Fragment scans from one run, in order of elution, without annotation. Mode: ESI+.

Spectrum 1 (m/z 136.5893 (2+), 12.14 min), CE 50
Ion m/z,Rel. Int.
60.056,93
70.065,999
71.069,40
91.054,80
95.715,42
116.071,88
130.098,40
158.095,39
175.119,90
228.417,332

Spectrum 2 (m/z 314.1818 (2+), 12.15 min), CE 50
Ion m/z,Rel. Int.
70.065,259
84.081,310
86.096,362
104.395,137
139.086,366
169.609,175
209.092,257
228.417,999
402.247,287
416.891,138

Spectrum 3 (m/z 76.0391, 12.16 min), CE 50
Ion m/z,Rel. Int.
59.068,999
76.039,803

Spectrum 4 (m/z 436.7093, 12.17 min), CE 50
Ion m/z,Rel. Int.
56.050,111
70.065,999
72.081,98
127.087,120

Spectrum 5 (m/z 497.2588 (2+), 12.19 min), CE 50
Ion m/z,Rel. Int.
151.715,132
179.471,114
216.086,138
228.412,999
706.364,145

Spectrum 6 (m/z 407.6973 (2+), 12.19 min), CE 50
Ion m/z,Rel. Int.
181.437,248
228.412,999
228.471,264
257.981,229
570.295,263

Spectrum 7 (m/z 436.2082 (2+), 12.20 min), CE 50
Ion m/z,Rel. Int.
94.572,165
127.086,799
155.082,251
220.108,169
228.405,999
228.437,520
513.274,257
570.296,657
653.339,426
717.331,159

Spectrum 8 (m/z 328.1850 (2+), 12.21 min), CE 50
Ion m/z,Rel. Int.
70.065,999
72.081,403
84.044,370
112.087,183
115.087,207
181.098,146
209.094,125
228.406,247
337.262,124
388.227,169

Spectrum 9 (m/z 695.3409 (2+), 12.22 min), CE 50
Ion m/z,Rel. Int.
171.078,365
187.108,344
197.104,236
228.384,605
228.433,999
228.484,201
357.179,198
491.689,213
936.453,351

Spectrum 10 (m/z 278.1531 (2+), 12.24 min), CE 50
Ion m/z,Rel. Int.
61.011,178
84.081,999
104.053,183
129.102,195
130.086,209
147.114,150
151.413,107
228.417,619
311.609,109
346.301,111

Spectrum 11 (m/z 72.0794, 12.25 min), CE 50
Ion m/z,Rel. Int.
55.054,999
57.057,137
72.081,911

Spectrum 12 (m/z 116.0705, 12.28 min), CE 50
Ion m/z,Rel. Int.
70.065,999
116.071,191

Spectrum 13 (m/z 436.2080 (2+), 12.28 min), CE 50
Ion m/z,Rel. Int.
114.102,150
127.087,641
155.082,340
228.417,999
456.222,175
513.274,241
570.303,723
611.865,150
653.334,323
738.352,171

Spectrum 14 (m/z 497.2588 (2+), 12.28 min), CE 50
Ion m/z,Rel. Int.
129.543,227
157.774,212
228.400,825
228.433,999
230.935,212
277.724,200
512.636,221
580.280,258
804.398,226

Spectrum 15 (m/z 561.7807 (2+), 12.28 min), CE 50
Ion m/z,Rel. Int.
187.108,241
228.407,999
228.438,338
500.647,141

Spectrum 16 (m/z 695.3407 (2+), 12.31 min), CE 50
Ion m/z,Rel. Int.
155.082,288
171.077,449
187.108,503
197.104,340
211.107,163
228.417,999
454.231,319
908.454,279
936.452,448
1323.857,159

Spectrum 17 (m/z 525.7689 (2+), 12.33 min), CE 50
Ion m/z,Rel. Int.
127.087,645
148.852,438
217.668,452
228.416,999
241.450,429
896.466,923

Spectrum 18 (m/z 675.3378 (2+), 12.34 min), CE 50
Ion m/z,Rel. Int.
228.427,999
427.689,276
568.238,232
720.339,234
862.123,249
1027.824,236

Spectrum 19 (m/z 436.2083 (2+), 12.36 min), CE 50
Ion m/z,Rel. Int.
127.086,379
155.081,167
187.699,145
228.410,999
230.800,141
237.758,148
570.304,253

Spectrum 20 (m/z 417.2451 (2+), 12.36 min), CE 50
Ion m/z,Rel. Int.
94.216,157
115.086,225
116.071,227
175.119,610
228.428,999
284.814,169
304.160,224
309.680,180
417.249,709
526.104,175

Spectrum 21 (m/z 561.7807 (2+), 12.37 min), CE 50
Ion m/z,Rel. Int.
127.087,254
129.103,387
187.107,358
224.606,206
228.397,372
228.424,999
499.263,297
603.981,212
669.330,376
774.122,223

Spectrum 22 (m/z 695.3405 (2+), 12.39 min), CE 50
Ion m/z,Rel. Int.
171.077,743
187.108,840
197.104,592
228.404,999
228.435,453
268.130,504
454.230,802
669.328,508
908.457,452
936.458,793

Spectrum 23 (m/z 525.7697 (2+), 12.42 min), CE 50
Ion m/z,Rel. Int.
117.828,79
127.087,368
159.400,82
228.418,999
270.139,90
312.624,87
783.720,88
896.455,210
911.321,91

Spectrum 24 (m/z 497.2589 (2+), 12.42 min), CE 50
Ion m/z,Rel. Int.
106.814,215
119.305,185
127.086,184
149.908,191
215.339,204
228.404,999
228.435,570
450.860,182
750.350,290

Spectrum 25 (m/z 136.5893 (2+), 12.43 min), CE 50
Ion m/z,Rel. Int.
60.056,121
70.065,999
71.069,34
116.070,79
130.098,34
158.093,35
175.119,124
228.418,201

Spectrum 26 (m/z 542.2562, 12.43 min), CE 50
Ion m/z,Rel. Int.
63.115,129
66.212,154
67.396,145
70.065,320
96.360,152
110.071,191
129.102,147
137.809,127
228.409,999

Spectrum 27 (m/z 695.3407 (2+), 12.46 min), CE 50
Ion m/z,Rel. Int.
171.077,237
187.107,342
197.103,244
228.410,999
302.268,163
347.170,136
498.045,153
638.013,146
936.462,215

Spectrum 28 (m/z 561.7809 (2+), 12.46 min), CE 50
Ion m/z,Rel. Int.
155.938,159
228.402,999
228.435,804
626.140,207
669.332,165
722.751,196
754.388,172
868.302,169
874.130,175

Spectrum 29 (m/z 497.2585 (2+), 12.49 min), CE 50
Ion m/z,Rel. Int.
119.342,173
161.365,180
228.424,999
250.141,218
303.737,165
476.665,170
508.589,178
525.245,214

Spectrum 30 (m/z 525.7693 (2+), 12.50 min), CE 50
Ion m/z,Rel. Int.
127.087,607
212.248,169
228.398,336
228.429,999
265.139,171
363.212,163
365.268,175
716.225,169
896.461,204
941.532,178

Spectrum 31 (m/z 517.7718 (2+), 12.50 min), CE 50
Ion m/z,Rel. Int.
125.160,144
171.079,141
193.423,128
228.400,819
228.433,999
301.182,152
462.114,139
837.366,135
844.681,124
978.310,119

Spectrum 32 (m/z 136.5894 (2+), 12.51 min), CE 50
Ion m/z,Rel. Int.
60.056,121
70.065,999
116.070,82
130.097,36
175.119,148

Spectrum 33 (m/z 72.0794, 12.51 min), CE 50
Ion m/z,Rel. Int.
55.054,999
57.057,139
72.081,896

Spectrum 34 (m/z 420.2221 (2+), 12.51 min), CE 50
Ion m/z,Rel. Int.
103.748,105
136.788,86
197.104,114
228.396,190
228.427,999
267.274,93
370.222,91
575.509,89
609.346,181
638.345,89

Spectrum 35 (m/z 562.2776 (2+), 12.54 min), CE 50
Ion m/z,Rel. Int.
180.476,163
200.607,192
207.453,147
228.426,999
267.154,221
289.544,166
365.412,193
811.423,210

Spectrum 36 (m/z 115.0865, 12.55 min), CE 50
Ion m/z,Rel. Int.
51.207,31
70.065,999
72.732,30
115.087,73

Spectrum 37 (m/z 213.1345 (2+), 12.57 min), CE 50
Ion m/z,Rel. Int.
56.050,50
60.056,89
70.065,235
83.060,231
86.096,279
93.045,134
110.071,999
116.071,69
175.119,191
288.203,109

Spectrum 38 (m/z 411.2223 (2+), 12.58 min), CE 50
Ion m/z,Rel. Int.
95.865,71
130.086,95
136.076,86
228.394,126
228.425,999
264.169,86
411.222,280
483.521,77
499.371,71
621.513,72

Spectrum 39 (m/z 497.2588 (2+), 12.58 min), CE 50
Ion m/z,Rel. Int.
106.270,149
113.609,151
162.972,156
168.747,133
228.398,257
228.429,999
234.071,182
278.375,164

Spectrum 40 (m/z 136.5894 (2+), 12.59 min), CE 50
Ion m/z,Rel. Int.
50.845,55
60.056,78
70.065,999
91.054,254
116.070,88
117.987,64
119.049,96
175.119,147
228.407,719
228.439,181

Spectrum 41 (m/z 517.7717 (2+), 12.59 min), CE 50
Ion m/z,Rel. Int.
120.315,186
127.087,252
228.418,999
244.164,230
280.142,214
308.132,263
566.271,284
706.360,279

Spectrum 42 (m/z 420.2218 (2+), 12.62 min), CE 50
Ion m/z,Rel. Int.
114.874,88
127.088,135
169.486,86
228.417,999
388.459,88
716.226,111
725.169,106

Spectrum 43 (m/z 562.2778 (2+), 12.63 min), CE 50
Ion m/z,Rel. Int.
127.087,355
180.409,244
228.401,999
228.434,924
808.814,264
811.401,360

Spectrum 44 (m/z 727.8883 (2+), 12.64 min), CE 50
Ion m/z,Rel. Int.
171.077,244
228.324,118
228.382,298
228.429,725
228.492,117
270.022,128
625.820,157
727.887,999

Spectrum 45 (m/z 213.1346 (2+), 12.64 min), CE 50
Ion m/z,Rel. Int.
60.056,82
70.065,208
83.060,194
86.096,278
93.045,130
110.071,999
116.070,71
175.119,189
228.432,38
288.203,138

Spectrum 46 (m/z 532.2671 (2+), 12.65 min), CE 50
Ion m/z,Rel. Int.
115.087,323
127.086,457
143.083,322
171.076,461
228.409,999
361.701,347
554.307,515
625.344,360
664.690,293
722.401,429

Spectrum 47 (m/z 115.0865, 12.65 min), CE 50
Ion m/z,Rel. Int.
54.787,31
61.320,32
70.065,999
86.994,34
115.087,102

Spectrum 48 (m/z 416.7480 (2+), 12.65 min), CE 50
Ion m/z,Rel. Int.
117.915,276
129.103,259
173.129,617
228.426,999
256.498,247
262.070,278
284.260,279
632.367,256

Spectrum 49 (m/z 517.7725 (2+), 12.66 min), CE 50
Ion m/z,Rel. Int.
127.087,508
129.102,461
228.404,999
228.434,611
517.771,367
566.268,456
628.511,317
688.880,268

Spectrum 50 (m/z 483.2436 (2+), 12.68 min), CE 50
Ion m/z,Rel. Int.
127.086,266
172.787,132
228.417,999
265.146,119
378.215,140

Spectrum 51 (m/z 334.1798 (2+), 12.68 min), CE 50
Ion m/z,Rel. Int.
71.069,156
84.081,189
85.084,105
86.060,192
127.086,408
129.102,190
130.105,108
155.081,130
228.418,999
513.274,166

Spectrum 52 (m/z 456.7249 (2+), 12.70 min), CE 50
Ion m/z,Rel. Int.
127.087,128
129.103,139
187.109,214
228.406,999
228.438,371
713.269,105
775.591,93

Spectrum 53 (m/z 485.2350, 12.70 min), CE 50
Ion m/z,Rel. Int.
52.509,88
70.065,999
71.689,95
84.081,217
111.334,91
113.743,91
217.672,92
228.424,619
351.471,89
392.672,89

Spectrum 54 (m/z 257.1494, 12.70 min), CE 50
Ion m/z,Rel. Int.
70.065,345
84.081,120
98.060,334
98.096,999

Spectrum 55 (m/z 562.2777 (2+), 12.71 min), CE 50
Ion m/z,Rel. Int.
228.412,999
644.765,104
777.183,106

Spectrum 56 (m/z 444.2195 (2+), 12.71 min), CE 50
Ion m/z,Rel. Int.
115.086,44
127.086,55
200.128,45
228.411,999
228.442,113
329.194,70
571.980,49
639.249,49

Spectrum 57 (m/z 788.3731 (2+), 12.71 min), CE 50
Ion m/z,Rel. Int.
228.411,999
303.497,149
726.872,152
830.941,173

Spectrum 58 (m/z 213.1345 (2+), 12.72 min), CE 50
Ion m/z,Rel. Int.
60.056,76
70.065,212
83.060,166
86.096,244
93.045,134
110.071,999
116.071,66
175.119,190
228.418,41
288.203,132

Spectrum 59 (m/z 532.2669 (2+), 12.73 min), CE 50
Ion m/z,Rel. Int.
127.050,171
127.086,171
141.102,209
158.092,180
171.077,178
228.395,266
228.426,999
255.145,320
554.303,189
625.341,161

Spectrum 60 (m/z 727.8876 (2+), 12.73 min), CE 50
Ion m/z,Rel. Int.
171.076,163
176.262,100
228.396,229
228.428,999
359.193,121
427.383,97
692.363,132
718.861,128
727.888,525

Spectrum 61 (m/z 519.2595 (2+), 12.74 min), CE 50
Ion m/z,Rel. Int.
109.246,212
147.183,228
171.915,222
185.170,221
187.109,339
217.625,207
228.399,567
228.430,999
477.921,227
497.765,280

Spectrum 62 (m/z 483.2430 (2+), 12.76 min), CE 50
Ion m/z,Rel. Int.
114.153,110
127.086,118
155.082,108
228.418,999
354.177,93
357.373,95
407.008,97
653.339,112
724.376,220

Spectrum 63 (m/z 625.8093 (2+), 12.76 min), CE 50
Ion m/z,Rel. Int.
155.081,430
228.424,999
275.022,253
344.795,291
424.159,302
482.209,277
780.650,255
876.031,285
1123.844,296

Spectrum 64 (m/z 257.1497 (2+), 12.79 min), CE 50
Ion m/z,Rel. Int.
70.065,180
75.374,75
98.060,326
98.096,999
107.168,78
126.055,102
146.451,88
218.086,85
228.426,514
240.216,78

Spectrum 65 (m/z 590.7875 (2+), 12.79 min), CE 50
Ion m/z,Rel. Int.
228.427,999
294.887,281
1039.073,326
1102.592,279

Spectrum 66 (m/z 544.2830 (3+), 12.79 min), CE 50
Ion m/z,Rel. Int.
155.081,269
179.943,246
228.327,239
228.381,369
228.429,824
273.219,163
544.284,999
1159.268,186

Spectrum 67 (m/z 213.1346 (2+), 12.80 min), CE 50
Ion m/z,Rel. Int.
60.056,69
70.065,249
83.060,191
86.096,287
93.045,144
110.071,999
116.071,92
175.119,216
228.419,74
288.205,124

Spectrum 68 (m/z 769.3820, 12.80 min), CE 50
Ion m/z,Rel. Int.
84.081,620
101.033,325
127.087,999
155.081,436
226.155,378
244.164,358
301.186,563
526.298,512
597.335,752
769.383,845

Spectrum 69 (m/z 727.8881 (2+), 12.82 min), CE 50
Ion m/z,Rel. Int.
173.769,159
228.418,999
524.538,179
727.886,589
898.210,257
1432.521,173

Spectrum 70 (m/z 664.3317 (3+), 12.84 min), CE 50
Ion m/z,Rel. Int.
159.118,190
221.784,175
228.400,539
228.431,999
330.323,174
459.153,179
650.004,261
718.770,181
854.942,193
1133.004,193

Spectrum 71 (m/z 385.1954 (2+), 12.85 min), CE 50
Ion m/z,Rel. Int.
84.081,400
127.087,274
129.102,189
130.087,149
150.354,165
207.209,145
228.418,999
239.641,160
254.810,159
609.775,158

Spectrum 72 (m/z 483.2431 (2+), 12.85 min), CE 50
Ion m/z,Rel. Int.
109.507,65
128.931,73
155.142,70
228.418,999
380.434,75
441.738,74
619.193,79
720.124,75

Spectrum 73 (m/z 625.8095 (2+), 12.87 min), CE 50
Ion m/z,Rel. Int.
163.743,207
228.405,999
228.436,493
343.523,215
355.573,211
429.140,213
468.309,206
487.197,289
538.694,231
1127.346,233

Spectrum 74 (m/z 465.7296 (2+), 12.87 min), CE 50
Ion m/z,Rel. Int.
129.102,210
136.561,193
143.082,249
166.292,169
171.076,271
201.285,162
228.408,999
228.439,355
315.983,201
499.317,175

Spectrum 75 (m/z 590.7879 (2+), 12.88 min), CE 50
Ion m/z,Rel. Int.
127.087,228
132.601,146
203.125,132
228.412,999
566.440,134

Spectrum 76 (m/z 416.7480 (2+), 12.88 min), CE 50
Ion m/z,Rel. Int.
173.128,950
219.760,238
228.405,999
228.436,540
231.893,263
241.130,399
320.867,257
486.268,363
632.367,323

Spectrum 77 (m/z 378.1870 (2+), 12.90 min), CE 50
Ion m/z,Rel. Int.
108.448,163
132.731,150
151.525,149
161.762,152
178.605,144
217.119,470
228.418,999
248.588,147
350.831,174
719.678,158

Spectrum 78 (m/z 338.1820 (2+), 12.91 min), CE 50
Ion m/z,Rel. Int.
112.087,586
115.087,158
116.071,172
136.075,367
140.081,155
175.119,987
228.432,157
278.150,179
321.157,595
338.182,999

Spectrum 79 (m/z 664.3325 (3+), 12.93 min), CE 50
Ion m/z,Rel. Int.
220.407,57
228.418,999
264.371,58
664.330,70
797.926,64
1759.600,72

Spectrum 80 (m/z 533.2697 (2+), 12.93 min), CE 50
Ion m/z,Rel. Int.
200.227,333
228.399,549
228.430,999
260.435,343

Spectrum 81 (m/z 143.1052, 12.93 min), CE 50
Ion m/z,Rel. Int.
55.054,445
70.065,999
86.096,281
112.087,344

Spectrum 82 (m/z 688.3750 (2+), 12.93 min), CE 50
Ion m/z,Rel. Int.
143.081,71
228.417,999
254.511,56
556.818,64
578.445,63
603.319,60
620.707,61
645.471,53
688.371,136
749.440,56

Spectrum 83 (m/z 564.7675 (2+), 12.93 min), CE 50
Ion m/z,Rel. Int.
153.129,277
228.383,512
228.433,999
846.449,314

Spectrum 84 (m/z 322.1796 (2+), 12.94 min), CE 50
Ion m/z,Rel. Int.
82.065,341
117.037,252
128.069,310
138.662,253
228.407,999
228.438,377
241.095,259

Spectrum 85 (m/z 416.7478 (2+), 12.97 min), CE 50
Ion m/z,Rel. Int.
87.991,527
95.471,488
106.309,561
173.128,552
228.410,999
300.122,501
407.098,517

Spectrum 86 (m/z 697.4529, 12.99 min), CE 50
Ion m/z,Rel. Int.
83.023,92
175.119,999
392.310,94
664.009,98

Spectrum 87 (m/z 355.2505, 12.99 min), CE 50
Ion m/z,Rel. Int.
50.070,621
70.065,999
134.898,622
222.943,600

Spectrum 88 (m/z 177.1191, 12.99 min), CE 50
Ion m/z,Rel. Int.
60.056,408
61.053,45
61.059,50
70.065,999
71.068,321
72.072,164
117.074,47
118.075,157
132.102,52
160.097,40

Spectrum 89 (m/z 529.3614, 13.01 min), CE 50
Ion m/z,Rel. Int.
70.065,284
96.118,224
109.486,237
139.238,215
178.514,225
212.291,220
228.384,633
228.432,999

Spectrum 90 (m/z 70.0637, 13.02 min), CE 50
Ion m/z,Rel. Int.
43.054,12
68.049,9
70.065,999

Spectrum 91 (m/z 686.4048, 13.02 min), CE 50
Ion m/z,Rel. Int.
91.875,185
228.416,999

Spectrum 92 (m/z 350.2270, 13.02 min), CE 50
Ion m/z,Rel. Int.
70.065,999
71.068,427
128.996,406
175.120,702
176.123,597

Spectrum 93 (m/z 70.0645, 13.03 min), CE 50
Ion m/z,Rel. Int.
41.039,7
43.054,10
68.049,7
70.065,999

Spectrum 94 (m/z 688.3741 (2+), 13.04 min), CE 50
Ion m/z,Rel. Int.
228.402,928
228.434,999
235.035,264
250.944,242
332.690,320

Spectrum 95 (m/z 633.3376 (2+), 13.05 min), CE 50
Ion m/z,Rel. Int.
156.976,176
206.071,179
228.409,999
228.440,365
295.191,171
405.223,413
929.530,180
961.593,186
971.335,193
1185.509,190

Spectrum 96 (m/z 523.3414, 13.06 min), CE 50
Ion m/z,Rel. Int.
99.240,188
142.149,193
175.119,500
179.508,203
228.425,999
409.169,214

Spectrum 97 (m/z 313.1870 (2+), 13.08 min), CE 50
Ion m/z,Rel. Int.
84.014,195
84.044,374
84.080,415
133.435,218
228.417,999
228.473,247
256.404,220
277.232,222
430.479,226

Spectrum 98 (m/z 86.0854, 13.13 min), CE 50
Ion m/z,Rel. Int.
41.039,283
69.070,999

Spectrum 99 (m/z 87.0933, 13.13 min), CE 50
Ion m/z,Rel. Int.
42.042,183
70.073,999

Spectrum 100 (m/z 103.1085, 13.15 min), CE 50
Ion m/z,Rel. Int.
69.070,91
86.096,999

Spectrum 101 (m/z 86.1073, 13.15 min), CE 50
Ion m/z,Rel. Int.
41.038,284
69.070,999

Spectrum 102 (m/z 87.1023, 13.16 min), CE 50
Ion m/z,Rel. Int.
41.038,5
42.042,9
70.073,45
87.100,999

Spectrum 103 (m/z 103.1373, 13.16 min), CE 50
Ion m/z,Rel. Int.
69.070,72
86.096,999

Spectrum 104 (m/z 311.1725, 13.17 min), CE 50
Ion m/z,Rel. Int.
84.081,999
85.084,459
129.102,43

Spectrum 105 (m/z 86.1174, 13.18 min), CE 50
Ion m/z,Rel. Int.
41.038,248
69.070,999

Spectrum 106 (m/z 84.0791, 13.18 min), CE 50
Ion m/z,Rel. Int.
55.054,27
56.049,266
58.896,27
84.081,999

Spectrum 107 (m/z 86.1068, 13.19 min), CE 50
Ion m/z,Rel. Int.
41.038,291
69.070,999

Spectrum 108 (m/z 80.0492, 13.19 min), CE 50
Ion m/z,Rel. Int.
41.981,88
61.985,90
68.929,92
80.049,999

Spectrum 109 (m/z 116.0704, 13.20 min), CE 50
Ion m/z,Rel. Int.
70.065,999
116.070,212

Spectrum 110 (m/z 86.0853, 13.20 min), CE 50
Ion m/z,Rel. Int.
41.038,298
69.070,999

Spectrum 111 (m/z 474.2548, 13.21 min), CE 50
Ion m/z,Rel. Int.
70.065,999
74.060,294
175.119,306
286.152,360
315.681,343
360.198,320
467.241,278

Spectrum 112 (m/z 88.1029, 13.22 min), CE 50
Ion m/z,Rel. Int.
71.076,57
88.103,999

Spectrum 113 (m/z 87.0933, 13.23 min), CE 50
Ion m/z,Rel. Int.
41.038,144
42.042,221
70.073,999

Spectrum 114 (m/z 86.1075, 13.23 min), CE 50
Ion m/z,Rel. Int.
41.039,241
69.070,999

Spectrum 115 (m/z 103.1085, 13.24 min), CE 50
Ion m/z,Rel. Int.
69.070,74
86.096,999

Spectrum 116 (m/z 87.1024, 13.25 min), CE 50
Ion m/z,Rel. Int.
42.042,10
70.073,46
87.100,999

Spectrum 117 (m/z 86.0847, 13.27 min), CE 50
Ion m/z,Rel. Int.
41.038,304
69.070,999

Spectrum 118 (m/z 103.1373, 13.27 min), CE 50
Ion m/z,Rel. Int.
69.070,68
86.096,999

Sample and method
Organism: Escherichia coli
Instrument: Thermo Orbitrap Exploris 240
Sample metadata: time: 4 h; strain: clinical isolate; dose: 4x MIC; material: culture supernatant
Study: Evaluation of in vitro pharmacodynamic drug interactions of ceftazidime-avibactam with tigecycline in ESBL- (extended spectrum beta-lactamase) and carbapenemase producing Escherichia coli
